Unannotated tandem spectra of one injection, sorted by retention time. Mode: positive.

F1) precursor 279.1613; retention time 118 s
large (> 20 %): m/z 104.8969, 112.9282, 139.0433, 143.8491, 145.0222, 149.0242, 171.9617, 220.9729, 279.1631

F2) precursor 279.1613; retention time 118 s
large (> 20 %): m/z 148.9881, 205.1303
medium (5–20 %): m/z 121.1278, 157.1965, 163.0951, 221.0227, 237.2448
small (≤ 5 %): m/z 79.1006, 134.9224, 173.1206, 232.1990, 260.2794

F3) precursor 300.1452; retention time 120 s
large (> 20 %): m/z 241.1365, 282.2112, 283.2825
medium (5–20 %): m/z 106.0505, 199.1394, 200.1001, 240.2804, 254.0706, 256.0382, 268.3340, 272.2713
small (≤ 5 %): m/z 70.0107, 85.0802, 139.1338, 155.0584, 230.2626, 264.2184, 264.8543

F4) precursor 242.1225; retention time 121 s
large (> 20 %): m/z 167.0860, 181.1736, 224.2414, 225.2039
medium (5–20 %): m/z 186.0828
small (≤ 5 %): m/z 113.0970

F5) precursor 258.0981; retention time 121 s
large (> 20 %): m/z 258.0968
small (≤ 5 %): m/z 115.8645, 157.9507, 204.7637, 234.7504, 250.1116

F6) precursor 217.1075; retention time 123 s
large (> 20 %): m/z 155.0703, 173.1879, 199.1207
medium (5–20 %): m/z 129.0532, 143.0744, 157.9571
small (≤ 5 %): m/z 111.1120, 157.0653, 161.1183

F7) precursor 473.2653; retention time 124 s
large (> 20 %): m/z 113.9343, 155.1229, 161.1515, 181.1615, 191.1222, 196.9989, 299.2035, 303.0800, 339.2960, 357.0980, 367.2339, 385.2491, 391.0993, 394.9442, 413.2657, 437.3043, 455.1241, 456.3188

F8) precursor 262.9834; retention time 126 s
large (> 20 %): m/z 105.0338, 161.0392, 181.1613, 219.2516, 245.1707
medium (5–20 %): m/z 93.1094, 132.1399, 135.1425, 151.1815, 187.2230, 189.1714, 203.1742, 221.0039, 247.2718

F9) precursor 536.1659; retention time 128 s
large (> 20 %): m/z 149.0450, 281.0514, 299.0623, 415.0362
medium (5–20 %): m/z 119.9865, 133.0853, 133.8790, 138.8182, 167.0550, 170.7875, 186.1079, 223.0618, 239.0969, 262.8063, 344.9762, 359.0275, 533.9442

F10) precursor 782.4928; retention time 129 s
large (> 20 %): m/z 265.0159, 295.7810, 306.2361, 314.9319, 318.0204, 335.1528, 355.2236, 364.3961, 399.0474, 432.4179, 599.5754, 701.0766, 709.5282, 712.7639, 723.5858, 756.1737, 764.2946, 765.1123

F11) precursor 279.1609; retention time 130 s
large (> 20 %): m/z 149.0773, 205.0489, 261.2452
medium (5–20 %): m/z 127.1331, 207.0794, 219.0543, 220.9185, 223.2558, 233.2769
small (≤ 5 %): m/z 113.1553, 121.1349, 128.9046, 151.1494, 167.0423

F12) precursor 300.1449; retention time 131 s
large (> 20 %): m/z 282.2826, 283.2106, 284.1270
medium (5–20 %): m/z 109.1301, 169.1308, 199.1269, 218.1184, 239.8359, 255.1637, 257.0276, 259.2885
small (≤ 5 %): m/z 95.0988, 155.1600, 187.1707, 213.2383

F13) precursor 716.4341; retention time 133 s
large (> 20 %): m/z 102.0673, 133.0860, 177.1121
medium (5–20 %): m/z 99.0700, 124.0800, 130.0126, 131.0699, 146.0932, 199.1236, 221.1383, 261.9347, 267.9399, 438.1668, 467.6884, 472.9695, 529.6879, 572.0158

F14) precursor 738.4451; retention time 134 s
large (> 20 %): m/z 133.0861, 177.1125
medium (5–20 %): m/z 102.0674, 124.0804, 131.0700, 155.0992
small (≤ 5 %): m/z 92.9044, 136.0786, 155.0693, 188.8050, 291.0666, 306.9238, 314.2469, 316.9821, 483.5523, 490.0368, 521.2286, 661.3986

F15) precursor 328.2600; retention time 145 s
large (> 20 %): m/z 90.0632, 117.0731, 133.0862, 134.0897, 165.0552, 166.0580, 177.1126, 195.0588
medium (5–20 %): m/z 161.1065, 223.0531, 239.0303, 255.0252, 266.2477, 283.1747, 286.2202, 310.1800, 310.2369, 324.0351

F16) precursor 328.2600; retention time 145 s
large (> 20 %): m/z 300.1006, 310.2635, 311.1931
medium (5–20 %): m/z 89.0860, 133.0790, 134.0517, 165.1323, 166.0914, 177.2125, 178.1030, 239.1194, 255.0783, 283.2678, 293.1790
small (≤ 5 %): m/z 117.0911, 222.2170, 240.1748, 284.1712

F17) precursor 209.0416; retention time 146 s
large (> 20 %): m/z 163.9839, 209.0418
small (≤ 5 %): m/z 135.0806, 135.9890

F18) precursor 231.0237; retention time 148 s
large (> 20 %): m/z 117.0362, 142.8701, 169.1852, 170.1104, 185.1913, 189.1833

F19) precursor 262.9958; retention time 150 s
large (> 20 %): m/z 158.9787, 262.9959
medium (5–20 %): m/z 199.0517
small (≤ 5 %): m/z 104.9925, 127.0065, 159.9865

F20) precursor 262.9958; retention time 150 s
large (> 20 %): m/z 105.0586, 118.0820, 156.1782, 217.2308, 245.1389
medium (5–20 %): m/z 86.0835, 132.9765, 135.1778, 177.1057, 198.9523, 200.0782, 203.0930, 226.1078, 227.2166, 230.1725, 233.2576
small (≤ 5 %): m/z 185.9491, 219.2415

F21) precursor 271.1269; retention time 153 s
large (> 20 %): m/z 253.2168
medium (5–20 %): m/z 117.0316, 171.1732, 195.1275, 197.1706, 210.2324, 213.0623, 225.1761, 227.2754, 243.1914, 252.2792
small (≤ 5 %): m/z 133.1639, 165.1227, 183.1672, 193.1679, 207.2149, 229.2086, 240.2550

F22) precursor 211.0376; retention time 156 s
large (> 20 %): m/z 72.0472, 166.0052
medium (5–20 %): m/z 74.0562, 164.9395, 193.0916
small (≤ 5 %): m/z 147.1223, 163.9399

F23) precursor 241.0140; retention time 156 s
large (> 20 %): m/z 72.0378, 172.9926, 223.1874
medium (5–20 %): m/z 88.9710, 132.8273, 134.0837, 135.1665, 135.9704, 152.0942, 153.0670, 178.1395, 213.1890, 222.2267
small (≤ 5 %): m/z 89.9892, 100.1303, 167.1548, 196.2533, 209.0789

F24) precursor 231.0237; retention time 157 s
large (> 20 %): m/z 160.0804, 189.2026, 212.1583, 213.1617
medium (5–20 %): m/z 112.0568, 161.0094, 165.1646
small (≤ 5 %): m/z 168.1672

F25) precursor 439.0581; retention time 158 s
large (> 20 %): m/z 200.0893, 231.0240
medium (5–20 %): m/z 91.9849, 96.0544, 233.1966, 246.0580, 264.8419, 274.9112, 357.1475, 370.9221

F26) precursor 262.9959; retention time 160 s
large (> 20 %): m/z 158.9787, 262.9960
medium (5–20 %): m/z 104.9925, 199.0515
small (≤ 5 %): m/z 127.0064, 159.9867, 181.0972, 203.0289

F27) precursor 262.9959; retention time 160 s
large (> 20 %): m/z 147.1901, 156.0879, 187.1803, 231.1111, 245.2322
medium (5–20 %): m/z 105.0495, 118.1022, 122.1465, 127.1220, 152.1715, 153.1350, 159.0271, 163.0934, 175.1870, 178.2081, 193.1198, 199.1028, 235.1909

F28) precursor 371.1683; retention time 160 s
large (> 20 %): m/z 89.0774, 133.0841, 177.1426, 265.1368, 283.2010, 327.2044, 352.3764, 353.2540, 354.2685, 355.1277
medium (5–20 %): m/z 129.0528, 241.2715, 259.2863, 289.1348, 325.2663, 335.3455, 336.2277, 362.2159

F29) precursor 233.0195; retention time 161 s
large (> 20 %): m/z 107.0697, 171.2160, 215.1744
medium (5–20 %): m/z 205.1602, 213.8862
small (≤ 5 %): m/z 59.0783, 173.1657, 185.2195, 187.1659

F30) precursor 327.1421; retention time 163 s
large (> 20 %): m/z 89.1265, 133.0779, 177.1868, 221.1781, 239.2378, 251.0902, 283.2849, 308.3602, 309.3003
medium (5–20 %): m/z 165.1622, 175.1263, 245.0164, 253.0781, 266.0885, 281.2636, 299.3452, 310.2010, 318.1320

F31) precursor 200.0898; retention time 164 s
large (> 20 %): m/z 68.0762, 109.1490, 140.0656, 143.0456, 159.1664, 167.1047, 171.1586
medium (5–20 %): m/z 58.0098, 151.9755, 155.0301, 183.0530

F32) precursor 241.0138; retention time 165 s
large (> 20 %): m/z 241.0138
medium (5–20 %): m/z 90.9768, 104.9924
small (≤ 5 %): m/z 107.9935, 152.0166, 153.0206, 158.9645, 172.9799

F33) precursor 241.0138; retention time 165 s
large (> 20 %): m/z 72.0651, 152.1203, 173.0540
medium (5–20 %): m/z 153.0914, 159.0875, 223.1686
small (≤ 5 %): m/z 134.0832, 144.9666, 178.1611, 181.2323, 205.1522, 212.2368, 213.1490

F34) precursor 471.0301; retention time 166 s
large (> 20 %): m/z 262.9608, 453.2954
medium (5–20 %): m/z 389.1315, 425.3991, 452.4359, 454.2789, 462.3463
small (≤ 5 %): m/z 327.2059, 337.3110, 345.0810, 351.2287, 364.3840, 367.2426, 397.0877, 403.1307, 426.3587, 427.0794, 435.2662

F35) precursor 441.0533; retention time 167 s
large (> 20 %): m/z 115.0752, 117.0908, 128.9531, 231.0232, 233.0191
medium (5–20 %): m/z 99.9419, 132.0436, 167.1787, 204.0758, 213.7852, 220.0899, 228.2479, 330.3873, 366.8690

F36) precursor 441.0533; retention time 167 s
large (> 20 %): m/z 231.0150, 233.0034, 405.2533, 423.2523
medium (5–20 %): m/z 115.0809, 231.9846, 283.2123, 289.2788, 347.2343, 395.2502, 406.2859, 422.2602, 432.2529
small (≤ 5 %): m/z 175.0892, 249.1807, 291.2162, 348.2367, 424.3090

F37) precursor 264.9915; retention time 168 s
large (> 20 %): m/z 129.0136, 177.1304, 183.1325, 237.2379, 247.1930
medium (5–20 %): m/z 121.0350, 122.1361, 149.1652, 151.1515, 159.0439, 175.1925, 191.1421, 201.0320, 203.0527, 205.1784, 209.2524, 221.1319, 248.1636

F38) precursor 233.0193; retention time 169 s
large (> 20 %): m/z 107.1273
medium (5–20 %): m/z 170.9783, 215.2271
small (≤ 5 %): m/z 58.9558, 165.0157, 174.2158, 176.0632, 187.1337, 188.1116, 205.1930

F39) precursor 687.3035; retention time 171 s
large (> 20 %): m/z 238.0581, 331.0929, 581.2066, 625.2600
medium (5–20 %): m/z 225.0594, 357.1733, 462.2330, 555.2542, 669.2570
small (≤ 5 %): m/z 269.1869

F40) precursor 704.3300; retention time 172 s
large (> 20 %): m/z 455.2941, 477.0749, 487.9843, 513.3375, 546.9095, 579.4052, 598.3975, 604.3981, 637.7825, 642.6629, 644.2667, 646.4324, 660.3688, 666.9951, 669.6030, 683.8871, 686.3807, 687.4807

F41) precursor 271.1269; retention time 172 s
large (> 20 %): m/z 243.2442, 253.1806
medium (5–20 %): m/z 164.9533, 187.1306, 199.2300, 211.1733, 227.1993, 235.2159
small (≤ 5 %): m/z 106.1371, 131.1380, 151.1382, 195.2332, 209.1788, 225.1183, 226.0765, 229.1518, 239.1675, 253.9695

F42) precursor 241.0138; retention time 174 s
large (> 20 %): m/z 72.0452, 151.9636, 153.0393, 223.1859
medium (5–20 %): m/z 89.1203, 135.1327, 165.1866, 177.9711, 213.1161
small (≤ 5 %): m/z 136.0752, 155.0825, 157.1245, 171.1454, 196.1909

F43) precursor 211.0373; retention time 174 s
large (> 20 %): m/z 165.9700
medium (5–20 %): m/z 165.0306, 193.2128
small (≤ 5 %): m/z 155.1460, 169.1941

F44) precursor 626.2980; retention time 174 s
large (> 20 %): m/z 520.5495
medium (5–20 %): m/z 270.1670, 296.1352, 401.2296, 519.3864, 564.2366, 581.2572
small (≤ 5 %): m/z 178.0770, 402.2203, 449.2266

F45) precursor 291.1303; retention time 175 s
large (> 20 %): m/z 227.2597, 245.2951, 255.3095, 273.2364
medium (5–20 %): m/z 95.1022, 123.1639, 161.1747, 163.2074, 179.1531, 185.0648, 203.2390, 207.0795, 217.1621, 231.2244, 244.2131, 272.2080, 274.2729
small (≤ 5 %): m/z 173.0488

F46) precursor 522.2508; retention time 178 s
large (> 20 %): m/z 296.1623, 401.2278, 433.2445, 477.2602, 494.2823
medium (5–20 %): m/z 177.1122, 340.1618, 358.1556, 429.1957, 449.2023
small (≤ 5 %): m/z 225.1183, 403.2785, 432.2061, 503.5587, 504.3405

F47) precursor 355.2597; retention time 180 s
large (> 20 %): m/z 140.1230
medium (5–20 %): m/z 158.1406, 281.2689, 297.1383, 309.2037, 337.3973, 338.3295
small (≤ 5 %): m/z 255.2106, 273.2835, 295.2931, 311.2669

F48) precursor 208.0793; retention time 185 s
large (> 20 %): m/z 208.0794
small (≤ 5 %): m/z 98.0971

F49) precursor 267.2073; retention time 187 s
large (> 20 %): m/z 135.0997, 153.0630, 165.1272, 183.1873, 185.2278, 210.2663, 222.1619, 223.2137, 225.2716
medium (5–20 %): m/z 107.1271, 121.0689, 137.1703, 168.1140, 173.2009, 199.2063, 235.2808, 237.2617, 250.2982

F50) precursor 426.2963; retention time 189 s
large (> 20 %): m/z 409.3188
medium (5–20 %): m/z 140.0804, 293.2267
small (≤ 5 %): m/z 101.1002, 157.1642, 235.1882, 249.2051, 368.2996, 381.2972, 391.2887

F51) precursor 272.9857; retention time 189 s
large (> 20 %): m/z 272.9860
medium (5–20 %): m/z 136.9966
small (≤ 5 %): m/z 99.8518, 105.0702, 107.9935, 121.1009, 144.0999, 156.8812, 171.1160, 173.1328, 187.1483, 199.1481, 201.1643, 209.0412, 215.0464, 242.9744, 255.1386, 255.2106

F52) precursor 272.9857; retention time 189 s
large (> 20 %): m/z 72.0646, 255.2039
medium (5–20 %): m/z 177.0680, 201.2398
small (≤ 5 %): m/z 88.0832, 147.1590, 187.1847, 191.1787, 213.0874, 215.0713, 245.2834

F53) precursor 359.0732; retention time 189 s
large (> 20 %): m/z 116.0708, 181.9733
small (≤ 5 %): m/z 160.0970, 225.9996

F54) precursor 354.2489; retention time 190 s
large (> 20 %): m/z 103.0760, 116.0714, 117.0915, 183.1507, 336.1645, 354.2468
medium (5–20 %): m/z 133.0868, 134.1316, 148.9853, 162.0542, 177.0122, 184.1340, 204.0616, 273.1846, 291.1951, 324.0433, 324.6852

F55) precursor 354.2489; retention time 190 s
large (> 20 %): m/z 291.1188, 336.3468, 337.2553
medium (5–20 %): m/z 87.0917, 184.1621, 263.1801, 319.1801
small (≤ 5 %): m/z 103.1238, 203.1468, 292.3080, 308.2780, 318.2288

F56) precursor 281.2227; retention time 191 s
large (> 20 %): m/z 140.0700, 253.2445, 263.1247
medium (5–20 %): m/z 99.0758, 167.1738, 171.1709, 183.1427, 197.1995, 199.1823, 205.0578, 209.1738, 221.1668, 235.1667, 236.1323, 237.1820, 239.1360, 261.8074
small (≤ 5 %): m/z 249.2212

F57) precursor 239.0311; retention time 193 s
large (> 20 %): m/z 87.9997
medium (5–20 %): m/z 133.1117, 135.1783, 221.1339
small (≤ 5 %): m/z 89.0641, 156.0948, 165.1913, 177.2068, 193.1422, 203.1857, 206.1928, 211.2333

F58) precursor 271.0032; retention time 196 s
large (> 20 %): m/z 225.9724, 252.2012, 253.2393
medium (5–20 %): m/z 227.1995
small (≤ 5 %): m/z 170.1788, 229.1230, 243.0514

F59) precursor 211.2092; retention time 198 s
large (> 20 %): m/z 100.1686, 127.1741, 128.1997
medium (5–20 %): m/z 101.2442

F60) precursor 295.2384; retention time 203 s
large (> 20 %): m/z 140.0918, 249.2119, 277.0603
medium (5–20 %): m/z 161.0989, 165.1557, 186.1909, 213.2676, 225.1154, 231.1543, 233.1389, 249.9567, 267.0009
small (≤ 5 %): m/z 133.0934, 141.0714, 179.1224, 235.2730, 239.0831, 278.2393

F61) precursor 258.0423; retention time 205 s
large (> 20 %): m/z 195.0130, 196.0052, 258.0421
medium (5–20 %): m/z 194.0098

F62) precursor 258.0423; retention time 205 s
large (> 20 %): m/z 195.0118, 196.0320
medium (5–20 %): m/z 194.2476, 230.0029
small (≤ 5 %): m/z 240.1748

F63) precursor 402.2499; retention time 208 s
large (> 20 %): m/z 314.2834, 320.3393, 344.3001, 357.1200, 374.4370, 384.2914, 385.3096, 393.4581
medium (5–20 %): m/z 285.1956, 296.1843, 303.2506, 304.3439, 312.0973, 313.2111, 322.3864, 330.1781, 342.2368, 366.3606

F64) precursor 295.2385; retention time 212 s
large (> 20 %): m/z 277.1692
medium (5–20 %): m/z 140.1568, 157.0475, 201.1933, 224.9649, 249.1639, 251.2516, 259.2285, 267.2391
small (≤ 5 %): m/z 113.1039, 125.0353, 135.1514, 196.2233, 197.0014, 207.1335, 213.2360, 219.0855, 235.2112

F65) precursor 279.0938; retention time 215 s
large (> 20 %): m/z 133.1259, 173.1673, 177.1466, 195.1074, 261.2636
medium (5–20 %): m/z 149.1021, 151.0380, 165.2151, 197.0335, 203.2026, 205.1246, 251.1720
small (≤ 5 %): m/z 85.0791, 217.2167, 221.2414, 233.2397, 241.8466, 260.3180

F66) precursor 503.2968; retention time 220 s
large (> 20 %): m/z 445.4133, 485.3762, 486.4332
medium (5–20 %): m/z 279.1745, 368.3432, 397.3318, 398.3340, 413.4242, 416.3733, 420.4649, 427.1833, 431.4007, 432.9373, 457.4192, 467.3951
small (≤ 5 %): m/z 281.1126, 409.2650, 474.4467

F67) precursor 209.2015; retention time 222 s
large (> 20 %): m/z 95.1096, 135.0650, 159.0865, 164.0361, 195.2150
medium (5–20 %): m/z 121.1410, 125.1513, 145.1236
small (≤ 5 %): m/z 139.0854

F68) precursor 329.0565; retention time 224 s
large (> 20 %): m/z 98.9842, 149.0601, 150.0635, 268.2638, 284.2590
medium (5–20 %): m/z 151.0659, 157.0571, 174.9927, 176.9896, 196.0062, 214.7869, 223.9948, 227.1084, 229.2116, 269.1893, 283.1749, 311.2028, 311.3065

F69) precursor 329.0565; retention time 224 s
large (> 20 %): m/z 149.0788, 150.1302, 253.1031, 271.1601, 311.2858
medium (5–20 %): m/z 151.1272, 175.0341, 189.2050, 197.2079, 224.2520, 241.3043, 251.1554, 259.3247, 268.1648, 283.2861, 286.1725, 310.3740, 312.6834

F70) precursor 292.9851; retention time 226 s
large (> 20 %): m/z 163.1200, 246.2044, 274.2379, 275.2162
medium (5–20 %): m/z 107.1245, 123.1146, 153.1799, 233.1665, 235.2992, 237.1604, 247.2850, 249.0723, 250.2275, 251.1922, 256.3080, 257.2769, 264.2228
small (≤ 5 %): m/z 179.0919

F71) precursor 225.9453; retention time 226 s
large (> 20 %): m/z 165.9782, 225.9453
medium (5–20 %): m/z 100.1122

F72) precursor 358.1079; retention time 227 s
large (> 20 %): m/z 106.0653, 132.0443, 149.0598
medium (5–20 %): m/z 134.0221, 159.9616, 191.1079, 199.1041, 218.7838, 225.0533, 225.1039, 340.2290

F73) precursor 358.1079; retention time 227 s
large (> 20 %): m/z 270.9890, 296.3620, 330.3063, 339.3364, 340.2513
medium (5–20 %): m/z 191.1687, 197.1579, 253.2560, 258.3257, 295.2108, 297.1917, 299.2985, 300.0914, 302.1992, 313.3293, 314.2616, 323.1382, 341.2724

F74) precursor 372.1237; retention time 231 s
large (> 20 %): m/z 100.1126, 106.0650, 115.0865, 122.9399, 160.1433, 165.0541, 310.2729, 329.1942, 354.2434

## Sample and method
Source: Homo sapiens
Mass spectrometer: LTQ Orbitrap Velos
Study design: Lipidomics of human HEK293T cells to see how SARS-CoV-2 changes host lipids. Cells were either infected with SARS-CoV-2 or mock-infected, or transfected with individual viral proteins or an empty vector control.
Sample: material: cells; time: 48 h; strain: HEK293T; treatment: viral protein NSP5 C145A mutant plasmid
Data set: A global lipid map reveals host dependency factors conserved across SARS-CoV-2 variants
